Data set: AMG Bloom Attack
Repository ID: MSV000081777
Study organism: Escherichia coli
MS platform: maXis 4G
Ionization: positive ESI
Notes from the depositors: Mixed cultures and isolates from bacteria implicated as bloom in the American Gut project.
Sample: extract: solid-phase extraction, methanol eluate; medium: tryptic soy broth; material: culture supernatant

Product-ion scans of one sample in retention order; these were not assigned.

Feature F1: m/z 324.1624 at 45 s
```
* 84.0794 7
* 110.0705 9
* 112.0859 20
* 120.0803 13
* 141.1036 11
* 157.1093 8
* 164.0927 26
* 178.0879 13
* 183.1231 15
* 183.1491 23
* 195.0809 11
* 200.1500 30
* 210.0883 100
* 212.1047 8
* 213.0856 19
* 227.1130 7
* 229.1545 28
* 269.1599 28
* 272.1351 96
* 273.1385 10
* 292.1629 56
* 301.1620 18
```

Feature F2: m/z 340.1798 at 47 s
```
* 84.0439 13
* 86.0955 22
* 110.0707 100
* 111.0745 6
* 120.0793 8
* 130.0510 13
* 147.0758 27
* 155.0923 34
* 168.0773 6
* 176.0804 8
* 186.0867 6
* 221.1046 7
* 227.1034 34
* 244.1293 74
* 249.0966 17
* 260.1145 7
* 266.1244 38
* 267.1288 7
* 288.1091 25
* 305.1345 16
* 323.1453 40
* 324.1480 7
```

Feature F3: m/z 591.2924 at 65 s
```
* 84.0797 6
* 86.0938 6
* 110.0711 34
* 129.1022 13
* 157.0963 5
* 178.1322 22
* 185.0926 8
* 223.1537 24
* 239.1496 5
* 242.1487 7
* 244.1287 13
* 251.1494 17
* 332.1439 33
* 333.1476 6
* 361.1898 5
* 424.7132 5
* 425.7193 5
* 474.2510 6
* 474.7568 7
* 517.7648 10
* 582.2859 6
* 591.2913 100
```

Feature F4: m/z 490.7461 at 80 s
```
* 84.0806 4
* 86.0961 3
* 110.0702 13
* 116.0710 14
* 120.0811 4
* 129.1030 8
* 156.0786 2
* 176.1172 3
* 217.1346 3
* 229.1538 3
* 244.1288 7
* 245.1273 4
* 261.1228 4
* 341.1797 3
* 360.6873 100
* 361.1884 39
* 361.6914 8
* 362.1896 2
* 488.2505 5
```

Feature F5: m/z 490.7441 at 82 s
```
* 84.0798 4
* 110.0701 10
* 116.0698 15
* 120.0795 2
* 129.1013 11
* 176.1171 3
* 217.1340 2
* 229.1543 3
* 235.1192 2
* 244.1281 5
* 245.1274 3
* 261.1240 4
* 303.1532 3
* 341.1828 4
* 360.6866 100
* 361.1878 40
* 361.6892 10
* 488.2509 4
```

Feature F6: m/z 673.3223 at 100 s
```
* 84.9596 21
* 110.0716 12
* 213.1231 22
* 214.1259 6
* 235.0823 13
* 244.1289 10
* 253.0896 15
* 271.0966 24
* 289.1067 26
* 290.1077 5
* 299.0919 48
* 300.0946 7
* 304.1025 6
* 317.1003 100
* 318.1038 13
* 411.2595 7
* 477.2046 33
* 478.2007 6
* 495.2130 59
* 496.2143 14
* 670.3005 15
* 671.3101 8
```

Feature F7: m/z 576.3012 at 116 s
```
* 110.0706 25
* 120.0799 13
* 155.0929 14
* 213.1237 12
* 217.1214 28
* 235.1195 14
* 245.1286 26
* 249.0978 8
* 266.1242 18
* 314.1714 100
* 315.1740 17
* 331.1610 26
* 350.2083 9
* 363.1780 14
* 405.7207 8
* 419.7204 29
* 420.2227 10
* 428.2168 27
* 468.2480 16
* 468.7506 7
* 573.3161 11
* 576.2988 65
```

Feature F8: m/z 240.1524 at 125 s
```
* 83.0587 8
* 84.0443 47
* 84.0783 16
* 86.0951 100
* 110.0715 65
* 112.0786 9
* 129.1001 8
* 134.0660 8
* 137.0453 8
* 156.0708 8
* 161.1111 8
* 166.0624 23
* 178.1211 8
* 191.0652 8
* 197.1293 36
* 223.1551 22
* 225.1532 10
* 227.1778 9
* 228.1826 14
* 234.1208 23
* 235.1210 20
* 236.1040 9
```

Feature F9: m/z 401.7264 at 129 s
```
* 84.0441 5
* 84.0803 44
* 129.1016 20
* 130.0490 14
* 136.0752 25
* 147.0756 31
* 155.1173 6
* 181.1331 9
* 182.1309 5
* 183.1484 6
* 200.1387 5
* 227.1021 18
* 233.1284 7
* 244.1291 100
* 245.1323 11
* 247.1442 4
* 261.1235 10
* 271.2141 4
* 281.1973 7
* 282.1826 5
* 299.2079 26
* 396.2607 12
```

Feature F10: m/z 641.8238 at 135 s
```
* 110.0708 17
* 155.0927 9
* 166.0612 15
* 207.1249 8
* 217.1186 43
* 235.1200 18
* 241.1117 9
* 252.0803 9
* 266.1255 12
* 269.1071 42
* 270.1098 6
* 302.1479 6
* 314.1724 100
* 315.1749 17
* 363.1792 13
* 380.1729 7
* 397.1659 26
* 485.2415 21
* 485.7429 9
* 533.7686 14
* 534.2688 7
* 641.8239 78
```

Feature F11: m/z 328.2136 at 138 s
```
* 84.0765 2
* 86.0943 6
* 104.0492 3
* 129.0978 2
* 139.1182 14
* 167.1138 6
* 169.1286 10
* 183.1437 3
* 185.1583 2
* 195.1078 21
* 197.1219 15
* 211.1373 3
* 229.1482 100
* 230.1513 13
* 231.1608 2
* 244.1569 3
* 328.2140 25
```

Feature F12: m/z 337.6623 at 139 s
```
* 84.0396 9
* 115.0808 3
* 130.0427 19
* 136.0683 12
* 143.1102 73
* 144.1135 5
* 147.0687 21
* 171.1037 17
* 227.0914 12
* 233.1162 18
* 234.1193 2
* 244.1169 100
* 245.1208 10
* 261.1104 15
* 268.1536 4
```

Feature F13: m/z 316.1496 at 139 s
```
* 84.0397 12
* 84.0765 7
* 86.0916 10
* 104.0468 20
* 112.0801 16
* 115.0795 8
* 120.0740 12
* 129.0947 21
* 130.0429 8
* 141.0944 5
* 183.1146 22
* 188.0845 18
* 195.0668 6
* 200.1402 23
* 201.1138 11
* 213.0760 12
* 227.1006 8
* 229.1426 29
* 240.1206 7
* 255.0956 9
* 272.1219 100
* 273.1258 11
```

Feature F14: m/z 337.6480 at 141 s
```
* 84.0355 7
* 84.0723 3
* 86.0868 5
* 101.0625 2
* 104.0430 3
* 110.0614 3
* 116.0596 4
* 120.0699 5
* 129.0867 4
* 130.0366 20
* 136.0613 15
* 143.1040 72
* 144.1070 6
* 147.0623 21
* 171.0961 13
* 227.0818 12
* 229.1353 3
* 233.1056 18
* 244.1068 100
* 245.1078 8
* 261.1008 16
* 268.1440 5
```

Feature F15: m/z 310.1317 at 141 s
```
* 84.0706 12
* 104.0404 65
* 105.0431 3
* 106.0363 3
* 120.0662 11
* 129.0868 9
* 130.0705 8
* 147.0957 15
* 199.0930 3
* 217.1089 16
* 226.1292 9
* 244.1378 100
* 245.1165 13
* 286.1336 8
* 300.1366 2
* 310.1324 2
```

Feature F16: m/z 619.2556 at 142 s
```
* 84.0708 4
* 104.0402 13
* 120.0663 13
* 129.0866 6
* 130.0703 3
* 147.0950 11
* 181.0760 4
* 201.0826 6
* 217.1084 6
* 226.1295 4
* 229.0744 4
* 244.1018 10
* 244.1377 31
* 245.1010 4
* 245.1409 4
* 328.1284 3
* 341.1430 23
* 342.1460 4
* 376.1256 9
* 391.1895 7
* 601.2477 3
* 619.2567 100
```

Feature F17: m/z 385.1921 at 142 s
```
* 86.0837 8
* 127.0687 17
* 155.0600 14
* 169.1102 4
* 171.0892 3
* 215.1097 100
* 216.1125 9
* 268.1292 4
* 272.1233 36
* 273.1251 3
* 339.1944 3
* 385.1926 12
```

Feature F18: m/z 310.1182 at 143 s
```
* 84.0670 20
* 101.0901 2
* 104.0357 80
* 105.0382 3
* 106.0299 3
* 116.0512 5
* 120.0609 17
* 121.0643 2
* 129.0814 12
* 130.0650 12
* 147.0893 19
* 181.0682 2
* 199.0855 3
* 201.0735 3
* 217.0992 16
* 218.1024 2
* 226.1201 9
* 244.1271 100
* 245.0943 13
* 286.1194 9
* 300.1241 3
* 310.1184 3
```

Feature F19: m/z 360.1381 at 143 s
```
* 86.0822 4
* 104.0360 19
* 110.0521 2
* 116.0517 6
* 120.0611 6
* 128.0859 3
* 129.0814 2
* 132.0791 2
* 181.0703 4
* 201.0733 10
* 217.0984 17
* 229.0630 11
* 229.1180 100
* 230.1214 11
* 245.0894 10
* 263.0969 3
* 360.1392 35
```

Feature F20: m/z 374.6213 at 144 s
```
* 84.0285 13
* 84.0653 11
* 102.0361 10
* 104.0330 12
* 120.0587 11
* 122.0373 6
* 129.0788 11
* 130.0622 11
* 140.0454 4
* 147.0861 18
* 167.0512 72
* 168.0545 6
* 185.0585 34
* 215.0460 10
* 217.0944 19
* 226.1143 9
* 233.0540 39
* 243.0378 5
* 244.1218 100
* 245.1037 12
* 261.0435 4
* 340.0724 4
```

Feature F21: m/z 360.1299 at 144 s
```
* 84.0664 3
* 86.0807 9
* 104.0331 19
* 110.0507 4
* 116.0492 12
* 120.0587 10
* 155.0906 2
* 181.0635 3
* 183.1157 2
* 200.1026 8
* 201.0683 10
* 217.0944 28
* 218.0963 3
* 228.0934 2
* 229.0614 11
* 229.1138 100
* 230.1155 8
* 245.0836 20
* 246.0876 2
* 263.0891 6
* 342.1250 2
* 360.1302 32
```

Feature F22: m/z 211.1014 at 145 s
```
* 86.0789 9
* 98.0401 4
* 112.0056 1
* 114.0685 5
* 126.0514 1
* 127.0589 1
* 137.0429 1
* 138.1001 5
* 153.0354 2
* 154.0419 17
* 155.0495 2
* 155.1212 3
* 166.0865 1
* 183.1112 11
* 184.1141 1
* 194.0783 1
* 195.0517 1
* 211.1021 100
```

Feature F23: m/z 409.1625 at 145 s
```
* 83.0431 18
* 86.0786 14
* 98.0755 5
* 110.0489 5
* 112.0893 6
* 120.0562 4
* 139.0947 67
* 140.0972 5
* 153.0715 33
* 167.0840 46
* 169.0990 22
* 181.0601 7
* 195.0735 91
* 196.0771 7
* 197.0884 29
* 199.1437 6
* 215.0957 100
* 216.0948 10
* 217.0809 4
* 244.0804 11
* 294.1229 5
* 298.1152 42
```

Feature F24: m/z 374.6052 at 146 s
```
* 84.0251 8
* 84.0615 8
* 102.0319 8
* 104.0295 9
* 116.0442 4
* 120.0533 7
* 122.0325 3
* 129.0732 7
* 130.0566 7
* 147.0797 13
* 167.0439 67
* 168.0468 6
* 185.0505 30
* 215.0363 10
* 217.0856 17
* 226.1048 8
* 233.0437 40
* 234.0452 4
* 243.0253 5
* 244.1114 100
* 245.0927 13
* 261.0323 3
```

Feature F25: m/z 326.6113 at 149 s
```
* 84.0194 6
* 86.0712 33
* 87.0746 3
* 101.0414 3
* 115.0531 3
* 130.0124 16
* 147.0338 21
* 169.0846 23
* 183.0963 2
* 185.1114 42
* 186.1140 3
* 191.0924 5
* 197.0723 16
* 198.0715 3
* 211.0828 5
* 213.0985 19
* 227.0377 16
* 228.0407 2
* 244.0589 100
* 245.0624 9
* 282.1365 2
* 310.1237 13
```

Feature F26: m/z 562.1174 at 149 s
```
* 104.0200 10
* 130.0454 8
* 141.0227 2
* 157.0484 2
* 175.0535 6
* 185.0348 9
* 203.0400 7
* 229.0839 100
* 230.0868 13
* 316.0349 9
* 334.0407 2
* 360.0844 16
* 361.0859 3
* 562.1178 4
```

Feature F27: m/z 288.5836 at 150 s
```
* 83.0330 4
* 86.0675 24
* 93.0135 3
* 95.0289 3
* 110.0343 100
* 111.0373 4
* 116.0319 69
* 117.0345 4
* 138.0191 4
* 161.0557 3
* 178.0751 26
* 179.0771 2
* 181.0479 2
* 183.0887 3
* 206.0606 3
* 223.0816 41
* 224.0838 5
* 251.0669 45
* 252.0687 5
```

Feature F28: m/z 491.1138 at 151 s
```
* 136.0273 25
* 137.0297 2
* 229.0742 100
* 230.0769 15
* 235.0615 14
* 263.0468 7
* 344.0610 3
```

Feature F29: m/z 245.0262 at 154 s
```
* 86.0599 8
* 91.0158 2
* 98.0184 4
* 104.0173 1
* 105.0238 3
* 111.9744 3
* 120.0297 35
* 121.0346 2
* 125.0174 4
* 130.9988 2
* 132.0506 1
* 134.0068 1
* 137.0144 5
* 148.0161 3
* 153.0014 12
* 154.0094 32
* 155.0114 5
* 172.0368 3
* 173.0435 2
* 189.0612 2
* 217.0435 9
* 245.0267 100
```

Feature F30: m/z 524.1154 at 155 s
```
* 86.0582 16
* 116.0190 29
* 120.0274 11
* 136.0153 10
* 169.0592 76
* 170.0614 7
* 185.0834 24
* 197.0417 99
* 198.0448 11
* 213.0661 24
* 215.0446 9
* 261.0078 8
* 263.0241 11
* 310.0775 39
* 311.0804 9
* 312.0547 100
* 313.0584 15
* 326.0636 6
* 381.1191 12
* 409.1007 31
* 410.1021 6
* 524.1102 9
```
